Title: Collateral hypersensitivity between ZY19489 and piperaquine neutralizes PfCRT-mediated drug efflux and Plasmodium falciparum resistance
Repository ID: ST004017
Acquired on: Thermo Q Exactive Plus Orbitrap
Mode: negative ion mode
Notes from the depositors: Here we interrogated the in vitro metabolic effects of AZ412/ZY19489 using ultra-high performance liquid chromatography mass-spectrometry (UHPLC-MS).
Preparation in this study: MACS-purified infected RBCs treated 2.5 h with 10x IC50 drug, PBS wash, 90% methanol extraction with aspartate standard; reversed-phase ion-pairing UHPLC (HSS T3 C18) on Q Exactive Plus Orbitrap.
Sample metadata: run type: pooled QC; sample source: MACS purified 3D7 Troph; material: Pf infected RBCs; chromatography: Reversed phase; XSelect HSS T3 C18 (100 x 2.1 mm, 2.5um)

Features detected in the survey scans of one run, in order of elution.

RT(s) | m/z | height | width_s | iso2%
1258 | 438.336 | 6.0e4 | 8 | -
1258 | 413.276 | 5.6e4 | 5 | -
1258 | 284.237 | 5.4e4 | 2 | -
1259 | 336.256 | 3.2e5 | 6 | -
1259 | 652.541 | 1.8e5 | 4 | -
1259 | 745.505 | 1.5e5 | 42 | -
1259 | 467.281 | 7.7e4 | 4 | -
1259 | 306.209 | 6.7e4 | 5 | -
1259 | 336.220 | 6.4e4 | 5 | -
1259 | 441.254 | 6.4e4 | 4 | -
1259 | 438.324 | 5.1e4 | 4 | -
1260 | 433.310 | 5.2e5 | 5 | -
1260 | 388.269 | 4.7e5 | 5 | 37
1260 | 250.146 | 3.6e5 | 5 | -
1260 | 342.266 | 2.9e5 | 7 | -
1260 | 567.487 | 2.7e5 | 4 | -
1260 | 482.362 | 2.4e5 | 8 | -
1260 | 477.318 | 2.3e5 | 5 | -
1260 | 263.214 | 2.0e5 | 5 | -
1260 | 409.345 | 1.3e5 | 7 | -
1260 | 305.213 | 1.3e5 | 9 | -
1260 | 271.229 | 1.2e5 | 5 | -
1260 | 433.358 | 1.2e5 | 7 | -
1260 | 458.317 | 1.2e5 | 11 | -
1260 | 284.239 | 1.1e5 | 4 | -
1260 | 369.314 | 1.1e5 | 10 | -
1260 | 432.314 | 8.4e4 | 5 | -
1260 | 655.540 | 6.5e4 | 3 | -
1260 | 330.209 | 5.9e4 | 6 | -
1260 | 458.350 | 5.8e4 | 8 | -
1260 | 442.367 | 5.7e4 | 5 | -
1260 | 344.261 | 4.3e5 | 5 | 79
1260 | 379.229 | 3.0e5 | 5 | -
1260 | 365.244 | 3.0e5 | 6 | -
1260 | 380.282 | 1.9e5 | 6 | -
1260 | 275.166 | 1.7e5 | 6 | -
1260 | 405.291 | 1.5e5 | 12 | -
1260 | 319.217 | 1.4e5 | 6 | -
1260 | 542.456 | 1.3e5 | 54 | -
1260 | 512.408 | 8.8e4 | 12 | -
1260 | 410.366 | 8.7e4 | 5 | -
1260 | 362.272 | 7.9e4 | 7 | -
1260 | 422.341 | 7.9e4 | 19 | -
1260 | 510.393 | 7.7e4 | 13 | -
1260 | 820.601 | 7.6e4 | 62 | -
1260 | 403.281 | 6.9e4 | 4 | -
1260 | 475.356 | 6.0e4 | 54 | -
1261 | 333.209 | 9.5e4 | 6 | -
1261 | 743.546 | 9.2e4 | 49 | -
1261 | 637.530 | 7.0e4 | 3 | -
1261 | 525.392 | 6.0e4 | 30 | -
1261 | 347.235 | 5.5e4 | 6 | -
1261 | 615.516 | 5.4e4 | 4 | -
1261 | 496.414 | 5.3e4 | 6 | -
1261 | 568.472 | 5.3e4 | 9 | -
1262 | 846.627 | 1.8e5 | 58 | -
1262 | 377.282 | 1.6e5 | 11 | -
1262 | 487.358 | 8.9e4 | 9 | -
1262 | 550.461 | 8.2e4 | 8 | -
1262 | 501.667 | 6.5e4 | 5 | -
1262 | 578.492 | 6.1e4 | 5 | -
1262 | 389.260 | 2.7e5 | 6 | -
1262 | 492.383 | 8.3e4 | 9 | -
1262 | 792.579 | 6.8e4 | 52 | -
1262 | 410.257 | 6.5e4 | 8 | -
1263 | 457.403 | 4.7e5 | 12 | -
1263 | 269.213 | 2.5e5 | 5 | -
1263 | 376.324 | 2.3e5 | 8 | -
1263 | 323.191 | 1.4e5 | 5 | -
1263 | 262.182 | 1.1e5 | 8 | -
1263 | 257.213 | 1.1e5 | 8 | -
1263 | 744.559 | 8.9e4 | 48 | -
1263 | 426.344 | 8.9e4 | 12 | -
1263 | 295.229 | 6.5e4 | 17 | -
1263 | 375.280 | 6.2e4 | 16 | -
1263 | 420.300 | 5.9e4 | 6 | -
1264 | 512.445 | 3.9e5 | 10 | -
1264 | 417.291 | 8.4e4 | 10 | -
1264 | 836.548 | 7.9e4 | 81 | -
1264 | 517.367 | 6.8e4 | 13 | -
1264 | 433.322 | 6.6e4 | 12 | -
1264 | 429.291 | 6.3e4 | 7 | -
1264 | 330.222 | 6.1e4 | 7 | -
1264 | 385.228 | 5.2e4 | 4 | -
1264 | 267.197 | 5.1e4 | 7 | -
1264 | 376.264 | 2.6e5 | 5 | 32
1264 | 429.371 | 2.3e5 | 6 | -
1264 | 459.338 | 1.3e5 | 6 | -
1264 | 290.214 | 9.8e4 | 5 | -
1264 | 469.439 | 7.1e4 | 11 | -
1264 | 440.315 | 5.6e4 | 5 | -
1264 | 475.320 | 5.4e4 | 25 | -
1265 | 299.235 | 3.6e5 | 5 | -
1265 | 276.198 | 9.8e4 | 6 | -
1265 | 391.335 | 7.0e4 | 8 | -
1265 | 459.232 | 5.6e4 | 4 | -
1265 | 832.611 | 5.4e4 | 43 | -
1265 | 526.461 | 4.7e5 | 10 | -
1265 | 499.377 | 2.3e5 | 7 | -
1265 | 475.333 | 1.1e5 | 7 | -
1265 | 417.299 | 1.0e5 | 9 | -
1265 | 454.331 | 6.7e4 | 10 | -
1265 | 344.265 | 6.0e4 | 6 | -
1265 | 502.416 | 5.8e4 | 9 | -
1265 | 540.403 | 5.2e4 | 14 | -
1265 | 473.340 | 5.1e4 | 49 | -
1266 | 403.335 | 6.9e4 | 9 | -
1267 | 413.340 | 3.9e5 | 7 | -
1267 | 297.256 | 9.6e4 | 6 | -
1267 | 414.336 | 8.2e4 | 8 | -
1267 | 389.296 | 7.5e4 | 6 | -
1267 | 440.259 | 7.0e4 | 5 | -
1267 | 412.292 | 6.9e4 | 8 | -
1267 | 295.204 | 5.2e4 | 5 | -
1267 | 376.234 | 5.2e4 | 4 | -
1267 | 343.298 | 3.9e5 | 5 | -
1267 | 344.282 | 1.5e5 | 6 | -
1267 | 386.272 | 1.0e5 | 6 | -
1267 | 416.303 | 1.0e5 | 7 | -
1267 | 420.277 | 7.3e4 | 15 | -
1267 | 445.330 | 6.1e4 | 15 | -
1268 | 376.272 | 1.4e5 | 6 | -
1268 | 335.191 | 1.0e5 | 5 | -
1268 | 461.325 | 8.9e4 | 9 | -
1268 | 421.286 | 7.7e4 | 5 | -
1268 | 291.198 | 5.5e4 | 5 | -
1268 | 355.298 | 5.3e5 | 8 | -
1268 | 418.371 | 1.6e5 | 7 | -
1268 | 461.379 | 1.3e5 | 8 | -
1268 | 261.189 | 1.1e5 | 5 | -
1268 | 305.196 | 8.2e4 | 4 | -
1268 | 281.174 | 6.7e4 | 4 | -
1268 | 509.434 | 6.5e4 | 18 | -
1268 | 508.377 | 5.4e4 | 27 | -
1269 | 399.361 | 4.7e5 | 9 | -
1269 | 317.252 | 4.0e5 | 8 | -
1269 | 431.343 | 2.1e5 | 7 | 28
1269 | 361.259 | 1.1e5 | 8 | -
1269 | 337.238 | 8.7e4 | 8 | -
1269 | 351.222 | 6.9e4 | 9 | -
1269 | 299.214 | 6.3e4 | 5 | -
1269 | 406.346 | 5.3e4 | 5 | -
1269 | 483.418 | 5.1e4 | 11 | -
1270 | 271.229 | 1.7e5 | 5 | -
1270 | 511.450 | 9.5e4 | 22 | -
1270 | 465.408 | 9.5e4 | 7 | -
1270 | 496.377 | 8.2e4 | 11 | -
1270 | 540.465 | 5.4e4 | 4 | -
1270 | 360.262 | 5.1e4 | 6 | -
1270 | 330.230 | 1.8e5 | 6 | -
1270 | 316.255 | 9.4e4 | 8 | -
1270 | 320.201 | 8.8e4 | 5 | -
1270 | 433.217 | 8.1e4 | 7 | -
1270 | 552.476 | 7.3e4 | 8 | -
1270 | 514.675 | 6.2e4 | 7 | -
1270 | 464.351 | 5.4e4 | 16 | -
1271 | 465.335 | 4.1e5 | 7 | -
1271 | 448.309 | 1.1e5 | 6 | -
1271 | 510.418 | 9.9e4 | 9 | -
1271 | 500.409 | 9.2e4 | 7 | -
1271 | 487.377 | 7.4e4 | 39 | -
1271 | 599.361 | 7.0e4 | 4 | -
1271 | 359.212 | 6.8e4 | 4 | -
1271 | 379.257 | 6.4e4 | 3 | -
1271 | 372.277 | 5.3e4 | 7 | -
1271 | 323.235 | 3.0e5 | 5 | -
1271 | 377.259 | 2.3e5 | 7 | -
1271 | 341.282 | 1.2e5 | 9 | -
1271 | 493.403 | 7.4e4 | 22 | -
1271 | 476.365 | 6.8e4 | 5 | -
1272 | 653.304 | 2.5e5 | 5 | -
1272 | 447.337 | 1.8e5 | 16 | -
1272 | 452.304 | 1.0e5 | 8 | -
1272 | 442.367 | 6.0e4 | 15 | -
1272 | 568.472 | 5.3e4 | 7 | -
1273 | 457.367 | 1.9e5 | 17 | -
1273 | 495.381 | 1.5e5 | 7 | -
1273 | 339.303 | 1.0e5 | 27 | -
1273 | 387.325 | 8.9e4 | 5 | -
1273 | 344.260 | 8.8e4 | 5 | -
1273 | 367.218 | 8.7e4 | 5 | -
1273 | 501.393 | 5.5e4 | 11 | -
1273 | 345.258 | 3.8e5 | 5 | -
1273 | 389.265 | 2.5e5 | 5 | -
1273 | 474.398 | 2.1e5 | 5 | -
1273 | 519.401 | 2.0e5 | 6 | -
1273 | 509.364 | 1.8e5 | 6 | -
1273 | 388.269 | 1.2e5 | 5 | -
1273 | 435.325 | 9.9e4 | 15 | -
1273 | 518.404 | 9.1e4 | 5 | -
1273 | 379.229 | 6.1e4 | 4 | -
1273 | 544.270 | 6.0e4 | 5 | -
1274 | 373.264 | 3.2e5 | 7 | 31
1274 | 443.351 | 1.5e5 | 12 | -
1274 | 365.244 | 7.3e4 | 5 | -
1274 | 438.336 | 6.2e4 | 18 | -
1274 | 354.286 | 5.6e4 | 12 | -
1274 | 334.242 | 3.8e5 | 5 | -
1274 | 365.282 | 3.4e5 | 8 | -
1274 | 377.253 | 2.6e5 | 5 | 27
